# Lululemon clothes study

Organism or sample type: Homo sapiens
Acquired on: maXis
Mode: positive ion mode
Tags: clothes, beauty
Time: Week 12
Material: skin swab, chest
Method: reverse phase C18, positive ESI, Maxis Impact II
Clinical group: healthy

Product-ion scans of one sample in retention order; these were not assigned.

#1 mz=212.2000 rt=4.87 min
81.0708	191
95.0907	163
105.0385	205
109.0999	143
111.1122	115
126.1249	139
137.0935	96
140.0802	134
149.0585	215
152.0691	191
167.1095	100
167.1481	148
169.1572	110
175.1432	249
193.0860	143
193.1208	134
195.1405	315
212.2016	999

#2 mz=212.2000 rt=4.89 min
81.0333	271
107.0835	280
136.0511	187
149.0595	607
151.1474	215
169.0877	271
170.1563	187
175.1436	168
186.1243	205
193.0726	196
193.1225	430
193.1501	187
195.1227	476
195.1304	224
195.1620	224
197.9372	327
198.0829	373
212.1998	999

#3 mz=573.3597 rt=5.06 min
125.0947	327
151.0760	339
189.1106	452
193.1220	357
207.1443	422
227.1252	999
245.1405	755
269.1369	375
293.2135	743
367.2495	791
369.2206	309
385.2628	369
399.2356	934
455.2586	488
537.3328	826
539.3646	351
553.3452	351
555.3541	743

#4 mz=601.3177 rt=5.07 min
123.0806	257
125.0983	357
171.1007	285
187.0950	271
189.1108	404
227.1267	719
228.1315	599
245.1341	238
246.1422	285
395.2025	257
396.2102	219
397.2227	252
398.2259	252
413.2132	890
414.2180	290
583.3127	999
584.3113	761
599.2886	262

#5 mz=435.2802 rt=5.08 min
109.0978	285
110.0901	178
113.0921	168
121.0381	168
151.1104	199
175.1151	163
195.0975	189
215.1015	168
277.1843	173
279.2264	214
281.1039	168
399.2570	189
417.2784	321
418.2763	235
432.2622	178
433.2266	194
433.2659	296
435.2813	999

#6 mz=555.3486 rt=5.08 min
121.1020	211
139.1120	228
173.1216	325
175.1432	377
189.1126	280
201.1210	223
203.1284	274
227.1252	548
238.1916	228
257.1983	257
275.1998	217
319.7151	228
403.2608	228
535.3167	274
537.2611	291
537.3488	303
553.3038	497
555.3495	999

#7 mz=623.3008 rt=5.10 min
170.0731	52
184.1164	57
205.1046	52
227.1247	96
267.1559	96
268.1761	73
285.0850	55
371.7301	57
414.2150	62
436.2082	77
437.2126	85
441.1900	66
603.3564	65
620.3745	112
621.2832	73
621.3347	115
621.3949	123
623.3017	999

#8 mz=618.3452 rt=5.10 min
93.0684	339
227.1287	758
231.1399	348
245.1384	606
307.1437	339
349.2005	330
378.2203	330
413.2226	812
415.2108	401
427.2397	392
454.2228	339
456.2356	410
489.3097	473
583.3065	999
584.3176	384
597.3226	473
598.3419	464
616.3557	401

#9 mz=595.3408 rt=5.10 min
125.0964	186
183.1017	153
189.1110	321
227.1286	433
245.1381	191
351.2115	201
369.2276	229
387.2358	168
388.2414	145
415.2323	224
437.2156	171
557.3345	158
557.3837	130
575.3377	181
576.3463	189
593.3237	382
593.3607	268
595.3440	999

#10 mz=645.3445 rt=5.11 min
99.0443	361
133.0848	314
189.1091	555
195.1424	407
207.0940	324
209.1181	314
211.1384	351
227.1297	999
244.1765	324
245.1370	435
401.2228	462
453.2514	546
494.3312	351
609.3242	629
609.3609	546
627.3378	574
628.3762	333
629.3730	324

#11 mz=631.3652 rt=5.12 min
189.1134	554
209.1157	421
227.1278	999
228.1302	343
241.1796	336
245.1385	523
369.2329	773
387.2423	695
443.2607	359
447.2317	351
470.2467	421
471.2600	648
473.2568	343
611.3165	515
613.3052	406
613.3618	812
628.4046	375
629.3973	523

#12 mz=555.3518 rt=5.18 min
143.1070	395
159.0882	287
189.1077	318
201.0970	271
203.0913	271
209.1122	263
213.1110	271
227.1302	542
245.1368	364
367.2531	310
408.2506	279
519.3318	395
535.3352	356
537.3370	999
538.3403	364
539.3479	496
553.3422	465
555.3466	441

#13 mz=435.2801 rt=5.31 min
108.9730	214
115.0725	214
123.0838	207
199.0956	214
200.1451	232
220.1517	251
243.2092	245
247.2039	251
250.1213	207
271.1632	214
363.1633	214
383.3025	220
400.2692	232
415.2421	207
417.2713	540
419.7017	214
433.2601	553
435.2784	999

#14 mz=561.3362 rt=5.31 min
161.0941	291
209.1182	543
229.1416	268
244.1543	275
347.2225	354
351.2212	275
363.2126	322
367.2621	291
445.2505	338
485.2776	291
505.3072	307
523.3658	370
524.3255	307
541.7758	322
542.3457	354
543.3691	291
559.3159	700
561.3359	999

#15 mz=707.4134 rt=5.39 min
105.0350	42
149.0605	999
150.0640	144
315.1245	237
316.1285	79

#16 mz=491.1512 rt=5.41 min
105.0320	221
149.0596	270
151.0642	58
160.9909	149
249.0458	82
267.0589	112
327.0521	46
333.1541	70
334.0983	999
335.0960	217
336.0917	91
345.0661	52
371.0740	72
372.0913	68
389.0863	141
390.0891	70
475.1016	257
476.1102	62

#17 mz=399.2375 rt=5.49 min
97.0892	194
109.1008	583
110.1071	264
140.0994	291
169.0877	194
169.1188	201
174.0831	326
186.1324	243
189.1145	222
195.1258	250
199.1438	222
236.1741	194
269.0070	243
297.1367	208
313.2292	278
325.1958	201
383.3423	243
399.2383	999

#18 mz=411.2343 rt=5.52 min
84.0531	126
85.0309	119
101.0609	126
119.0828	112
123.0864	130
147.0695	116
151.0741	126
184.0761	168
188.1376	105
208.1265	123
214.1424	123
229.1001	140
246.0038	109
246.1443	109
261.1125	112
293.2125	123
382.1426	112
411.2362	999

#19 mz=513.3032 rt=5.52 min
85.0469	268
95.0502	268
123.0776	276
133.0987	309
231.1203	276
234.0794	284
315.1780	284
354.2406	276
467.2607	406
468.2566	812
470.7110	292
475.3080	422
476.3403	284
493.3605	349
495.2852	349
497.3149	292
511.3384	999
513.3049	853

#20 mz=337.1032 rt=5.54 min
99.0840	58
103.0783	78
127.0754	69
150.1283	60
169.1240	82
218.0976	53
219.1311	71
243.1075	64
251.0552	55
259.1757	53
291.1964	64
292.1631	53
293.0761	75
305.2484	53
316.0908	64
319.2332	62
335.2227	480
337.1057	999

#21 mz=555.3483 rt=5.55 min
119.0828	285
125.0986	481
143.1062	443
160.9809	270
174.1253	255
215.1840	368
223.1766	255
227.1283	999
231.1744	255
239.1276	308
239.2046	300
271.0722	300
353.2660	255
369.2543	383
493.7476	285
520.3691	263
537.3367	458
553.3282	503

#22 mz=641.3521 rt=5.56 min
109.0636	254
183.1368	223
189.0919	241
189.1124	210
215.1721	214
227.1273	999
228.1287	334
245.1289	241
293.1321	196
397.2218	535
398.2232	201
415.2309	589
453.2486	709
454.2530	303
602.2943	196
623.3464	446
624.3522	343
639.3316	245

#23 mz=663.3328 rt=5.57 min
143.1109	123
165.1308	111
205.0863	123
211.0908	166
217.1543	123
227.1261	123
249.1096	193
291.1582	111
331.2157	105
388.2630	111
416.2689	166
475.2221	181
643.3614	131
643.4078	108
645.3998	166
661.3657	143
661.4128	123
663.3338	999

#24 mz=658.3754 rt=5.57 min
97.1017	358
125.0984	458
143.1066	431
155.1069	596
173.1306	358
227.1276	889
228.1267	449
337.1023	440
360.2590	504
373.2192	449
397.2175	385
415.2369	385
425.1955	348
453.2461	999
623.3398	541
623.3904	358
625.3510	376
658.3804	403

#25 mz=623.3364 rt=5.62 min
147.1201	212
157.0831	143
163.1077	143
183.0991	161
231.1694	166
269.2095	147
313.2370	249
315.1636	152
337.2449	184
343.1845	157
501.7356	161
585.3704	157
588.3008	161
592.3168	147
602.4019	147
621.3841	216
621.4240	207
623.3381	999

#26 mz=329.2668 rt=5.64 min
110.1072	666
121.1016	526
123.1174	438
135.1144	491
148.1244	438
149.0597	683
173.1334	526
175.1498	631
191.1076	543
198.1447	631
217.1927	579
236.1743	438
253.2055	456
263.0889	526
268.1978	456
277.2184	508
282.1809	508
284.2916	999

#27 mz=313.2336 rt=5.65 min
81.0673	33
83.0590	30
95.0889	32
99.0757	32
110.1071	30
121.0971	41
149.0607	151
187.1095	47
189.1714	46
197.0891	31
239.1951	30
261.2249	37
279.2325	75
293.2125	99
294.2155	95
295.2203	66
297.2361	47
313.2351	999

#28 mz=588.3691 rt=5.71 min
125.0627	262
125.0954	328
143.1065	328
155.1099	284
227.1254	999
228.1331	335
245.1368	460
263.1304	255
272.2249	438
383.2639	248
401.2288	620
401.3480	248
453.2441	262
498.2573	306
569.3347	583
570.3403	255
571.3225	321
588.3656	408

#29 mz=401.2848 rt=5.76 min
109.0563	305
135.0424	256
153.0853	206
165.1256	239
183.1071	223
186.0997	264
199.1352	223
203.1259	248
235.1620	231
237.1481	248
263.0788	231
270.1512	223
277.2146	223
288.2139	231
289.0868	239
295.1898	223
390.1526	281
401.2907	999

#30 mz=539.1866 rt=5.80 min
90.0567	77
113.0859	79
125.1038	79
167.0993	106
207.1016	118
209.1875	93
211.1391	87
245.1373	118
273.2212	100
281.2033	87
347.1038	102
348.2197	85
478.2535	79
505.2895	85
507.3468	83
521.3435	143
537.3434	224
539.1893	999

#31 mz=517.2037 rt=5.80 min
107.0709	251
145.8232	238
149.0592	999
193.0885	598
217.1452	401
219.1807	285
227.1345	367
250.0773	238
263.0883	251
293.2152	265
307.1153	442
311.2246	245
327.2549	306
368.6911	258
497.3416	245
501.3123	245
515.3228	320
515.3629	360

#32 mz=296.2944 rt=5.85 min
83.0791	175
95.0839	384
105.0714	293
127.1158	182
135.0820	182
153.1225	259
155.1077	224
181.1241	196
211.1744	251
217.1987	230
245.1176	230
252.1388	314
254.2778	182
255.2282	196
261.2253	203
263.1762	203
279.2312	307
296.2939	999

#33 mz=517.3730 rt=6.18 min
89.0586	234
99.0779	222
121.0637	280
135.0840	269
171.1026	286
180.1012	228
189.1191	205
227.1300	444
245.1398	999
246.1423	228
311.2570	350
324.6518	216
327.1973	280
345.2086	210
481.3452	497
499.3566	339
515.3419	333
517.3785	240

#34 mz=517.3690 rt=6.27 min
127.1462	183
177.1125	232
199.1002	179
227.1290	468
228.1272	179
245.1361	478
246.1440	193
277.1915	222
311.2663	227
327.2130	174
329.2722	179
333.1466	217
335.1780	174
357.1698	174
465.3594	179
481.3533	179
499.3619	193
517.3713	999

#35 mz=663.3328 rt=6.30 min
121.0626	38
127.1469	34
133.0862	56
221.1369	31
227.1320	50
239.0881	31
247.2029	45
265.1013	31
313.2733	35
499.3554	34
543.3865	114
544.3877	55
561.3921	55
562.4036	42
563.3958	36
583.4396	40
661.3931	136
663.3330	999

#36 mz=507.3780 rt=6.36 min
93.0713	146
133.0842	272
175.1027	134
177.1092	186
182.1062	134
323.2559	146
324.3258	999
325.3262	146
411.2839	170
424.3570	166
429.3222	336
473.3647	162
483.7973	130
488.2976	138
501.3212	130
505.3037	241
505.3507	170
507.3825	411

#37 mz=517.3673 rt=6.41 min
133.0860	290
197.1257	252
201.1246	236
221.1464	244
227.1266	999
245.1371	290
265.2512	244
311.2550	343
440.2249	275
452.7604	259
455.3022	244
482.3647	267
497.3401	267
498.3651	320
499.3080	259
515.3139	351
515.3716	534
517.3669	862

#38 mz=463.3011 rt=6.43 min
89.0589	52
99.1188	55
136.0443	49
163.0724	71
167.0432	47
179.1462	46
218.0831	46
229.1576	62
243.1418	54
275.2062	47
277.2086	47
315.2277	85
329.6959	73
377.2031	81
385.2914	116
461.2952	76
461.3243	57
463.3047	999

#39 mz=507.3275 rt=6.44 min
84.0823	67
127.1518	105
133.0863	70
135.0775	64
135.1075	64
137.1010	64
163.1097	118
173.0785	65
176.1204	67
177.1147	69
263.0794	91
265.1410	81
277.2119	98
337.2930	69
429.3192	84
493.3497	70
504.2242	76
507.3312	999

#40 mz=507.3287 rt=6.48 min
85.1028	233
133.0869	153
143.1066	119
149.1342	122
163.1127	119
177.1131	148
181.1908	108
183.1341	108
189.1125	213
209.1516	116
277.1849	105
371.2235	111
406.2385	122
429.3160	204
430.3166	119
494.3623	108
505.3149	105
507.3289	999

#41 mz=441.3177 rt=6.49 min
85.0969	426
110.0695	466
121.0664	519
127.1481	453
133.0848	453
144.0420	493
175.1093	799
177.1214	506
190.1285	426
230.8999	519
291.2343	426
315.1813	999
327.2137	440
337.6729	599
341.2172	480
349.2131	773
439.2759	440
441.3112	972

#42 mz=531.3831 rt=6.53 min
89.0623	32
133.0832	47
147.1077	31
177.1154	61
195.1066	31
209.1614	32
213.1142	35
227.1923	31
235.1544	33
249.1438	42
279.7165	38
382.7216	35
411.2139	33
415.2622	30
463.2473	33
470.6836	33
529.3660	60
531.3826	999

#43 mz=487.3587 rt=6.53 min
89.0594	79
91.0524	65
113.1345	99
133.0818	87
135.1232	73
167.0811	75
177.1126	85
183.1014	65
195.1169	67
210.1273	102
231.1719	67
235.2074	65
268.1675	85
318.2000	65
322.2483	69
341.2238	93
485.3417	130
487.3580	999

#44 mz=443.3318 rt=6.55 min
85.1015	62
97.0622	62
125.0576	66
131.0731	64
133.0622	68
133.0859	64
149.1343	64
162.0869	62
165.1258	66
177.1122	119
177.1657	70
207.1765	80
233.0749	62
298.1641	74
351.2072	86
375.1902	117
441.3221	150
443.3329	999

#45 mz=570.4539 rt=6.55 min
111.1167	147
113.1327	96
124.1226	80
133.0858	209
135.1189	83
177.1129	133
184.1057	80
191.1102	110
363.2089	83
371.1944	85
371.2291	85
488.3556	92
537.3317	92
553.3707	99
553.4333	214
554.3040	85
554.4287	138
570.4546	999

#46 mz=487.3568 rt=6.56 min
87.0778	50
161.0491	54
183.0615	71
188.0993	51
189.1660	54
198.1362	63
221.1190	53
227.1239	48
276.1582	54
313.1306	50
401.2543	51
410.2988	47
454.3377	47
484.7700	54
484.9893	47
485.2832	53
485.3418	148
487.3613	999

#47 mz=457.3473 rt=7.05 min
97.0684	158
137.0961	112
158.1007	109
173.1359	105
186.1216	119
196.7650	112
201.1611	109
221.1521	105
267.0736	112
273.1877	130
285.2423	112
351.1922	109
354.2816	123
395.2438	126
436.2722	140
439.3558	126
446.2409	105
457.3478	999

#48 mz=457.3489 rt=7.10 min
89.0568	92
97.1193	83
109.1012	98
176.9906	120
183.1099	95
205.1975	110
225.1352	116
267.2199	83
298.1535	95
317.2208	101
321.3130	83
341.2208	89
351.7071	92
439.2887	92
440.3579	92
455.3468	113
455.4189	86
457.3486	999

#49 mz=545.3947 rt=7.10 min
137.1403	602
139.1510	512
177.1117	563
221.1401	435
233.2176	500
249.1777	397
255.2261	999
256.2309	474
337.2777	410
371.2426	410
401.2325	602
467.3607	474
487.3117	423
533.3409	602
537.8669	435
542.9137	410
543.3539	435
543.3864	525

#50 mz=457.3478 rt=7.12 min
89.0831	65
111.0431	58
133.1077	88
175.0986	60
199.0901	58
237.1572	91
242.2569	65
268.2363	65
304.2743	73
316.2353	58
331.1828	63
352.3621	76
411.3583	60
449.2997	71
454.9272	71
455.2714	69
455.3405	142
457.3486	999

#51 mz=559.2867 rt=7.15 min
87.0777	92
133.0849	112
175.0856	98
177.0542	98
202.0488	115
255.2266	124
269.2486	256
279.2044	109
295.0667	95
341.2466	104
394.2662	95
479.3289	101
479.3918	268
480.3995	155
497.4107	104
503.3158	98
553.9661	109
559.2869	999

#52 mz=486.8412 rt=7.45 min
89.0569	352
117.0918	352
133.0864	400
177.1113	657
195.1232	999
211.2552	352
217.0898	361
232.1332	342
233.1690	323
269.2438	409
283.2622	390
299.2910	352
333.1811	457
362.7429	390
406.3469	314
459.2792	342
478.3308	599
485.2512	571

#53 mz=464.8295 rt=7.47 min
89.0585	338
99.1217	273
133.0851	582
166.0843	237
177.1097	237
177.1366	230
199.1017	230
211.2408	338
290.1717	244
347.2585	259
351.1964	280
361.1935	280
383.3098	999
383.4165	237
384.3148	503
396.2422	273
449.3698	273
456.8089	244

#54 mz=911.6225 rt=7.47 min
133.0688	52
160.1128	45
193.1197	45
274.1530	42
299.3448	44
512.4943	42
523.3488	48
529.2933	42
549.1306	49
779.0060	51
853.5746	45
907.5857	46
907.6786	128
908.6168	62
908.6760	63
909.5839	56
909.6566	79
911.6271	999

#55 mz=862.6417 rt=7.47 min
89.0635	72
133.0858	226
135.1028	46
157.0757	45
175.0752	50
177.1126	184
211.2381	92
212.2483	58
219.1204	111
221.1385	65
222.1520	45
223.1508	45
561.2556	47
765.5440	49
766.5471	49
806.5536	51
859.5529	85
862.6475	999

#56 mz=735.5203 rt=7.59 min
147.1088	154
163.1435	145
184.0745	308
291.1915	163
309.2729	471
310.2759	182
336.3061	163
383.7289	182
394.1799	140
396.7779	149
419.1239	149
501.2323	182
630.3456	140
731.5150	149
732.5121	145
732.5710	159
733.4681	163
735.5204	999

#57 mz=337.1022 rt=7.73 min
107.0710	234
152.0030	177
199.0396	128
217.0867	198
230.8635	135
316.1682	220
337.1045	999

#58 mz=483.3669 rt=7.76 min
89.0549	148
97.1036	152
99.0839	127
103.0721	132
125.0966	127
163.0974	123
191.1458	148
217.1219	119
283.2633	999
284.2664	132
297.1399	148
377.2177	127
405.3578	156
439.3053	127
477.3224	140
481.2943	173
481.3534	350
483.3730	670

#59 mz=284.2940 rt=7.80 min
85.1043	789
95.0870	763
97.0978	526
111.0768	894
125.0873	921
135.1109	737
139.1111	684
143.1066	526
195.1758	684
233.0323	526
247.2454	789
261.8852	500
265.2476	395
268.2921	368
279.9037	999
280.9042	342
282.2609	658

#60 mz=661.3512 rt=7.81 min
133.0894	30
177.0384	30
179.1459	30
194.0812	32
239.0812	36
240.0984	36
287.1433	30
297.2785	54
298.2637	33
362.2766	31
409.2546	35
541.4041	76
542.4027	35
581.4115	86
581.4676	80
649.5242	61
659.4570	67
661.3549	999

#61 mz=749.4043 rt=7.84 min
101.0710	31
177.1659	36
207.2082	29
261.2156	31
271.1576	31
287.1538	60
297.0650	29
309.1649	27
313.2437	34
530.4714	27
629.4609	102
630.4586	52
647.4772	44
648.4670	45
649.4586	27
745.6085	41
745.6281	47
749.4090	999

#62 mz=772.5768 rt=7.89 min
103.0682	97
124.1226	82
147.1043	156
175.1411	72
182.9996	77
208.1782	95
230.8124	72
283.2625	999
284.2654	451
285.0013	75
285.1324	82
301.2809	79
327.2773	77
415.3528	75
485.3535	77
514.2813	77
691.4996	163
772.5754	571

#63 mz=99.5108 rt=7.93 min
99.5106	999

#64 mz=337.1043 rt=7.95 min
116.9711	136
123.0863	141
158.0531	110
159.9817	125
162.1351	125
219.8863	63
238.1614	188
249.1465	183
261.2153	152
267.1191	125
320.3073	162
326.3087	110
335.2183	115
337.1032	999

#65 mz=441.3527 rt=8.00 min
97.0642	117
156.1133	153
165.1689	105
184.2052	125
205.2000	101
242.2132	93
259.2422	117
281.2274	141
351.3107	109
363.3796	93
369.1805	89
402.2577	97
404.2332	121
425.2603	121
438.5045	113
439.3672	93
439.5035	338
441.3528	999

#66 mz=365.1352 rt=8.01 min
184.8788	215
209.2190	137
213.1607	144
265.1400	222
335.1409	39
343.8075	131
343.8370	78
362.0673	46
363.1754	118
363.2164	78
365.1351	999

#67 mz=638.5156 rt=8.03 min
81.0314	150
87.0491	163
89.0587	238
95.0850	158
117.0910	224
133.0854	194
147.0982	150
159.1138	145
167.0711	172
177.1150	163
219.1190	145
283.2618	211
339.3215	145
383.2562	158
559.4330	172
621.4896	400
636.3385	172
638.5191	999

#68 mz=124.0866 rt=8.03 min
79.2734	38
124.0876	999

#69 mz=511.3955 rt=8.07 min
118.0917	53
125.0673	50
133.0862	71
134.0815	48
191.0221	48
209.1188	56
213.2281	58
217.1192	53
251.1624	56
257.2043	53
258.2242	48
272.2603	77
285.2097	55
293.2192	50
401.2967	51
508.3671	69
509.3840	74
511.3974	999

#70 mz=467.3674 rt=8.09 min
149.1926	80
157.1030	96
183.0587	100
226.1045	80
232.9440	103
251.1212	112
267.1503	90
274.1265	84
280.0070	93
287.0184	90
318.7764	109
325.3092	90
405.8212	87
433.2118	100
449.4141	84
465.3080	157
465.3490	109
467.3712	999

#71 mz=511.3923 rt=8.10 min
81.0691	171
117.0904	266
118.0830	171
119.0632	183
153.0508	148
160.9706	154
197.1925	183
205.1462	160
207.0990	195
235.1529	171
271.2654	201
283.2923	171
339.6776	171
359.1900	171
383.2096	242
397.3448	160
509.3777	154
511.3997	999

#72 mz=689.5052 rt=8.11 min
101.1022	999
115.0748	769
121.0992	820
133.0901	794
147.1026	794
175.1383	769
178.1663	871
213.2222	871
244.1651	845
255.1960	743
299.7271	845
307.1891	897
335.9222	871
390.2668	743
621.4177	999
631.4602	769
686.5076	794
687.4874	871

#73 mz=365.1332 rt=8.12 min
115.1089	184
169.1911	231
297.2565	122
365.1325	999

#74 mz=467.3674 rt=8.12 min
111.0851	169
133.0824	169
135.1188	223
149.1001	169
173.0937	236
211.1363	216
214.2527	189
267.1579	169
277.8051	155
300.1925	175
341.3273	149
395.3621	155
425.7168	175
433.3648	149
449.3209	149
458.2934	149
465.3420	189
467.3648	999
